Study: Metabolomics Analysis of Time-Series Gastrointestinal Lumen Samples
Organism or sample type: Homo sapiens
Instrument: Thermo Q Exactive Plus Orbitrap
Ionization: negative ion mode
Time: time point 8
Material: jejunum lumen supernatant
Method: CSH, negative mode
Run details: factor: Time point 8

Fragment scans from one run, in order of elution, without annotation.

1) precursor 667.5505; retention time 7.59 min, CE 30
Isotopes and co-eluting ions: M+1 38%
105.7994;0.90
128.7618;0.90
130.6817;1.00
132.9901;0.86
147.8714;0.89
181.0588;0.87

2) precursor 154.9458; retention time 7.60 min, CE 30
72.9915;0.06
73.0277;0.02
154.9459;1.00

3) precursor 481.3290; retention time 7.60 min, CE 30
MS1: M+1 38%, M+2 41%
128.1653;0.86
335.8104;0.87
339.6879;0.93
391.2302;1.00
401.2730;0.99

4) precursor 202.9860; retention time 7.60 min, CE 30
121.0281;0.04
132.9806;0.04
160.9754;0.45
174.9910;1.00
202.9857;0.27

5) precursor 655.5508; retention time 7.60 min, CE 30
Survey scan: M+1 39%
70.0448;1.00
315.0949;0.94
321.7324;0.94
332.3687;0.97
395.2814;0.94

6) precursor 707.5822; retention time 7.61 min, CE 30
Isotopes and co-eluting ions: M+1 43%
131.1468;0.69
629.5219;0.81
637.0345;0.66
647.5275;1.00

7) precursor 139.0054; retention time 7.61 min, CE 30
90.0849;0.02
96.9585;1.00
121.0537;0.02
139.0054;0.28

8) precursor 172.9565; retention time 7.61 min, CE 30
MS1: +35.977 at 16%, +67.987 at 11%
154.9458;1.00
172.9565;0.19

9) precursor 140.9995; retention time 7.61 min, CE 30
91.2182;0.90
91.4031;0.95
100.4678;1.00
101.7734;0.75

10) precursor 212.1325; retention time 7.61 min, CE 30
92.0490;0.31
134.0265;0.06
136.0422;0.24
141.0000;0.31
146.0960;0.42
148.1117;1.00
156.0109;0.23

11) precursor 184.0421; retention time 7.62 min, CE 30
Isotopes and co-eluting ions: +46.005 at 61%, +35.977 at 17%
76.9684;0.05
94.9790;0.03
99.0829;0.01
108.8964;0.01
159.1930;0.01
166.0314;0.10
182.0261;0.02
184.0422;1.00

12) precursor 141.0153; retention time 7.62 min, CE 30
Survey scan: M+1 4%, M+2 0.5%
72.9061;0.90
92.5250;1.00
94.3973;0.92
124.9538;0.94

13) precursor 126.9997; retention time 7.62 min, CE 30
119.0106;1.00

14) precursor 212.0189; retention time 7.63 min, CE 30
92.0490;0.32
134.0265;0.06
136.0423;0.25
141.0000;0.31
146.0959;0.46
148.1116;1.00
156.0110;0.22

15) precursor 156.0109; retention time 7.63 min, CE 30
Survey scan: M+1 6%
78.9718;0.02
79.9795;0.03
92.0490;0.50
156.0110;1.00

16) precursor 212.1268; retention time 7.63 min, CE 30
92.0490;0.33
134.0266;0.06
136.0421;0.25
140.9999;0.34
146.0960;0.49
148.1116;1.00
156.0110;0.23

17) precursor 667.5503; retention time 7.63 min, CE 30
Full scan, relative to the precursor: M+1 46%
287.7805;0.42
304.2215;1.00
425.3517;0.49
545.1522;0.45

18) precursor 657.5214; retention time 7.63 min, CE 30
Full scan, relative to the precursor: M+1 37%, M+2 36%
84.0475;0.45
139.1029;0.49
201.2496;1.00
254.1361;0.48
328.9440;0.49
350.0293;0.46
387.2143;0.47
463.2634;0.50
466.7606;0.52

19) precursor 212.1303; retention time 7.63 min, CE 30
92.0490;0.35
136.0421;0.25
141.0000;0.35
146.0960;0.49
148.1116;1.00
156.0109;0.24

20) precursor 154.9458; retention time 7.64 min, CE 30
72.9913;0.05
92.9111;0.01
129.0899;0.01
154.9458;1.00

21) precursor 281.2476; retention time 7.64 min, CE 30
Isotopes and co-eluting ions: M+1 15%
201.2484;0.01
281.2477;1.00

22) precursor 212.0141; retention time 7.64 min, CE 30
92.0490;0.34
134.0265;0.05
136.0422;0.21
140.9999;0.33
146.0960;0.44
148.1117;1.00
156.0108;0.22
212.0121;0.06

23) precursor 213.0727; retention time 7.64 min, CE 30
92.0491;0.13
93.0521;0.18
136.0424;0.12
137.0465;0.09
141.0000;0.12
142.0033;0.17
147.0994;0.46
148.1116;0.08
149.1151;1.00
156.0109;0.08
157.0144;0.12

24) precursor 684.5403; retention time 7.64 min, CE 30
73.0555;0.21
110.0431;0.25
379.4060;0.29
462.2861;0.31
552.3343;1.00

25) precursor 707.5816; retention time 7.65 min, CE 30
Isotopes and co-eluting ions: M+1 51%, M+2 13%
108.9283;0.56
304.2008;1.00
362.4080;0.61
411.1745;0.69
698.5195;0.86

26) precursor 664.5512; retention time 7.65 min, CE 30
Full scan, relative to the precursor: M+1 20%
153.1985;0.86
451.7113;0.91
464.4213;0.96
504.9279;1.00
531.1565;0.92

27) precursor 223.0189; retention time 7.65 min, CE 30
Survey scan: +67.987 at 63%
94.1263;0.02
99.0048;0.04
116.9710;0.03
141.0153;1.00
141.0517;0.07

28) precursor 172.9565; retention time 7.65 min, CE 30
154.9459;1.00
172.9565;0.20

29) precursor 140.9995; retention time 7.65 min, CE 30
91.7680;0.98
96.5098;1.00

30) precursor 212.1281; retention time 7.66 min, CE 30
92.0490;0.28
134.0268;0.06
136.0421;0.20
140.9999;0.33
146.0960;0.46
148.1117;1.00
156.0109;0.22

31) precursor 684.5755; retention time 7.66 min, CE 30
111.0165;0.45
247.7950;0.51
462.2843;1.00
552.3354;0.86
594.3757;0.86

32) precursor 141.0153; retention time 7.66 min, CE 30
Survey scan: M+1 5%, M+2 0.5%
99.7160;1.00
103.8370;0.96

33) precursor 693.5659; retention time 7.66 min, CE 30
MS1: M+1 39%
71.6889;0.80
96.8200;0.70
108.1069;0.71
129.5643;0.90
168.6476;0.70
173.9106;0.89
693.5751;1.00

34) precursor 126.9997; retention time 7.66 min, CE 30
86.1877;0.97
88.7935;0.98
97.9725;1.00
122.4167;0.91
123.7209;0.96

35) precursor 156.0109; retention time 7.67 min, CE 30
78.9719;0.03
79.9795;0.03
92.0490;0.44
156.0110;1.00

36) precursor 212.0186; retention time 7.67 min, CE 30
92.0490;0.29
134.0264;0.05
136.0422;0.26
140.9999;0.34
146.0960;0.43
148.1117;1.00
156.0109;0.21

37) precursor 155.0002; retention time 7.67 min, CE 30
72.9914;1.00
113.0582;0.17
135.1182;0.20

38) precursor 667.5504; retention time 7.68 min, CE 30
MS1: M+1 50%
100.3238;0.79
113.1305;0.74
120.8457;1.00
121.5481;0.83
124.7439;0.90
341.3333;0.74

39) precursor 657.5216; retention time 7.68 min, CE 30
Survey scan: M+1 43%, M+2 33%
94.0629;0.95
107.8677;1.00
107.9402;0.83
125.1203;0.86

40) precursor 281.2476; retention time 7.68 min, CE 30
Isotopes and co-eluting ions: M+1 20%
116.9708;0.01
281.2477;1.00

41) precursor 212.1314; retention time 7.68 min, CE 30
92.0489;0.31
134.0266;0.05
136.0421;0.28
140.9999;0.37
146.0960;0.45
148.1116;1.00
156.0109;0.21

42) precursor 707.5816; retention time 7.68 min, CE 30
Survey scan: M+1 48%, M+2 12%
128.9765;0.17
129.0885;0.17
203.9916;0.17
283.2780;0.21
367.8535;0.20
403.0450;0.18
421.1418;0.17
468.2500;0.18
499.5669;0.19
647.6183;1.00

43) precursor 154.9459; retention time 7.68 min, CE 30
72.9914;0.03
136.8878;0.01
154.9458;1.00

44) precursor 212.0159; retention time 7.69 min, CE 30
92.0490;0.32
134.0266;0.05
136.0420;0.25
141.0000;0.32
146.0960;0.46
148.1116;1.00
156.0112;0.24

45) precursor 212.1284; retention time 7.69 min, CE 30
92.0491;0.32
134.0268;0.06
136.0421;0.25
141.0000;0.35
146.0959;0.52
148.1116;1.00
156.0110;0.24

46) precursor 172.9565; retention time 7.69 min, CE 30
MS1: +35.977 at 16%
154.9458;1.00
172.9564;0.20

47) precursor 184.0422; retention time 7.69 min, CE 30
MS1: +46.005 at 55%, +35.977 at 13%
76.9684;0.07
88.8628;0.01
133.8291;0.02
166.0317;0.12
184.0421;1.00

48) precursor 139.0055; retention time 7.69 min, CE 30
96.9585;1.00
101.0748;0.02
120.8782;0.02
139.0053;0.26

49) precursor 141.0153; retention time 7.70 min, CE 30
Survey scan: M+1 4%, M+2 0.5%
79.2884;0.74
99.5107;1.00
136.2621;0.75

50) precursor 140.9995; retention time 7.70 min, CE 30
81.7478;1.00
86.9110;0.96

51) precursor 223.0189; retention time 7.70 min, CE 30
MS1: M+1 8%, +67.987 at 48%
85.4322;0.02
93.4705;0.02
101.5742;0.02
121.7175;0.02
133.1069;0.02
141.0152;1.00

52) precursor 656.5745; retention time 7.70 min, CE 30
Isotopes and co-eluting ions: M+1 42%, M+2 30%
76.9912;1.00
78.5883;1.00
144.6264;0.92

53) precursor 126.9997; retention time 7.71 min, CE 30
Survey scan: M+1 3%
70.0125;0.85
70.0168;0.83
77.9296;0.78
84.9510;0.67
112.1491;1.00
124.9812;0.73

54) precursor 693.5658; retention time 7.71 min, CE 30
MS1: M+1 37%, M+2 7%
95.1203;0.36
197.1287;0.83
197.1494;1.00
304.2053;0.72
423.3398;0.37

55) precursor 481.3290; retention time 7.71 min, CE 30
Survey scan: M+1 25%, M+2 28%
106.9966;0.60
153.8572;0.54
203.0957;1.00
248.8056;0.61
311.8549;0.60
391.2330;1.00

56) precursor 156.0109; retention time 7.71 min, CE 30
78.9719;0.02
79.9794;0.02
92.0490;0.48
156.0110;1.00

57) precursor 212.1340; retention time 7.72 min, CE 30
92.0491;0.34
93.0328;0.05
136.0422;0.24
141.0000;0.33
146.0960;0.48
148.1116;1.00
156.0110;0.22
212.1346;0.08

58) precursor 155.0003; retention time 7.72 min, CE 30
72.9914;1.00
110.9534;0.21
118.4657;0.22

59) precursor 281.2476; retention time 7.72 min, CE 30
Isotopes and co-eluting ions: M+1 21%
116.9711;0.01
281.2476;1.00

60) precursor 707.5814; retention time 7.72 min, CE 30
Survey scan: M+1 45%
84.9100;0.18
391.3731;0.26
482.5291;0.18
624.8275;0.19
647.6185;1.00
701.9108;0.22

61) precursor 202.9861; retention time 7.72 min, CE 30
132.9805;0.05
160.9754;0.41
174.9911;1.00
202.9867;0.35

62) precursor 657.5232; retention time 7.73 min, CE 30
86.3326;0.91
601.3047;1.00
614.6295;0.91
622.8802;0.88

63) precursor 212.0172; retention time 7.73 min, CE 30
92.0490;0.33
136.0423;0.20
141.0000;0.33
146.0961;0.47
148.1117;1.00
156.0109;0.17

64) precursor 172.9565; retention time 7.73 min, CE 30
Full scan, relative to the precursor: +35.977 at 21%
154.9458;1.00
172.9565;0.21

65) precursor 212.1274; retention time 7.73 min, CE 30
92.0489;0.31
136.0422;0.22
141.0000;0.35
146.0958;0.44
148.1117;1.00
156.0111;0.19

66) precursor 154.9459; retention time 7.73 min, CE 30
72.9913;0.07
136.1174;0.01
154.9458;1.00

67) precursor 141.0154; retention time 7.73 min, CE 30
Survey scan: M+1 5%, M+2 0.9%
74.9956;0.82
128.6620;1.00

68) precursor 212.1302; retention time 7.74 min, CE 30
92.0490;0.37
134.0264;0.06
136.0421;0.25
140.9999;0.37
146.0959;0.56
148.1116;1.00
156.0109;0.24
212.1311;0.06

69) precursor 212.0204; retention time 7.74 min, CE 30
92.0490;0.32
134.0266;0.07
136.0420;0.24
140.9999;0.36
146.0960;0.51
148.1117;1.00
156.0112;0.23

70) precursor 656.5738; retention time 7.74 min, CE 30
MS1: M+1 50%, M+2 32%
183.0288;0.76
201.2495;0.94
233.8304;0.76
484.7650;0.85
581.2902;1.00

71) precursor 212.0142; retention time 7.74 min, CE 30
92.0490;0.31
134.0261;0.05
136.0421;0.28
140.9998;0.36
146.0960;0.49
148.1116;1.00
156.0110;0.23

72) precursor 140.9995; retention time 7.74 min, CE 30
83.0689;0.85
86.1213;0.80
87.0586;1.00
95.1194;0.80
106.0545;0.73
107.0953;0.83
133.9141;0.76
135.8647;0.76
141.0000;0.98

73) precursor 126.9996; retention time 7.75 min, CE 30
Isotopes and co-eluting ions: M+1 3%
92.0055;0.91
102.7013;1.00
104.7736;0.99

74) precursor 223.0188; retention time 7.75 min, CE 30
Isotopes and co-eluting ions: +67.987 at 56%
141.0153;1.00
188.1219;0.03
201.2457;0.03

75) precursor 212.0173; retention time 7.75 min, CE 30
92.0490;0.35
136.0423;0.23
141.0001;0.31
146.0959;0.49
148.1116;1.00
156.0107;0.22
212.0151;0.05

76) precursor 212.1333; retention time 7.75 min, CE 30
92.0490;0.30
134.0266;0.05
136.0422;0.23
140.9998;0.28
146.0960;0.45
148.1117;1.00
156.0108;0.21

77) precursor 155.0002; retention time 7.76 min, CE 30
72.9913;1.00

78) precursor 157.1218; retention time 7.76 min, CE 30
75.0071;0.15
78.0589;0.02
89.0225;0.03
92.0485;0.02
93.0525;0.12
98.9376;0.22
113.0957;0.04
113.9247;0.79
157.1219;1.00

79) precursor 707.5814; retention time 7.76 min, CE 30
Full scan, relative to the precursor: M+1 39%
85.1260;0.81
130.4583;0.81
201.5673;1.00
217.5690;0.86
304.2211;0.85
328.3182;0.92

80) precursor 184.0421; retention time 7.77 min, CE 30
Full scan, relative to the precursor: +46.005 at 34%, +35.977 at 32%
76.9685;0.06
94.9790;0.03
166.0315;0.08
170.8714;0.02
173.1594;0.01
182.0267;0.02
184.0422;1.00

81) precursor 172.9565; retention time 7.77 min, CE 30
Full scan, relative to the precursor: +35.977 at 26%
154.9458;1.00
172.9564;0.20

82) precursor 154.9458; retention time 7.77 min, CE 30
72.9915;0.06
94.9784;0.01
154.9458;1.00

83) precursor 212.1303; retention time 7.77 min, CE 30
92.0489;0.33
134.0264;0.07
136.0422;0.24
141.0000;0.36
146.0959;0.50
148.1116;1.00
156.0108;0.25

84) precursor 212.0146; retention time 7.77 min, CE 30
92.0490;0.30
134.0264;0.06
136.0421;0.23
141.0000;0.32
146.0959;0.52
148.1116;1.00
156.0109;0.24
212.0123;0.07

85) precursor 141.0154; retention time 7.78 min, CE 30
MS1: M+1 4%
94.1731;1.00
107.4790;0.96

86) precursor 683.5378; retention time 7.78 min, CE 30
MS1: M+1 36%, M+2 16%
108.4794;0.84
144.3333;0.85
152.9091;0.89
306.6328;0.91
389.4012;1.00

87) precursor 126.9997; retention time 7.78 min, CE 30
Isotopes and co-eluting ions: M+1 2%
72.9571;1.00
84.8678;0.96

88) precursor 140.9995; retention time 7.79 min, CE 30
93.0902;0.68
94.0811;0.88
106.0017;0.70
110.9572;0.79
117.9456;0.77
118.0320;1.00
120.0348;0.83
121.1640;0.76
121.9428;0.86

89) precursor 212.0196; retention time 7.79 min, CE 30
92.0490;0.30
134.0262;0.06
136.0420;0.25
140.9997;0.35
146.0959;0.45
148.1116;1.00
156.0108;0.22

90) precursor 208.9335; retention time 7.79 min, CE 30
76.9685;0.07
126.9997;1.00
141.0154;0.31
172.9566;0.06
203.0886;0.08

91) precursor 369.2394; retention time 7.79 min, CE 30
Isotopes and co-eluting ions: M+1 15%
70.3411;0.65
84.5907;0.56
100.5463;0.84
103.5492;0.80
168.3991;0.64
201.6781;1.00
254.9058;0.80
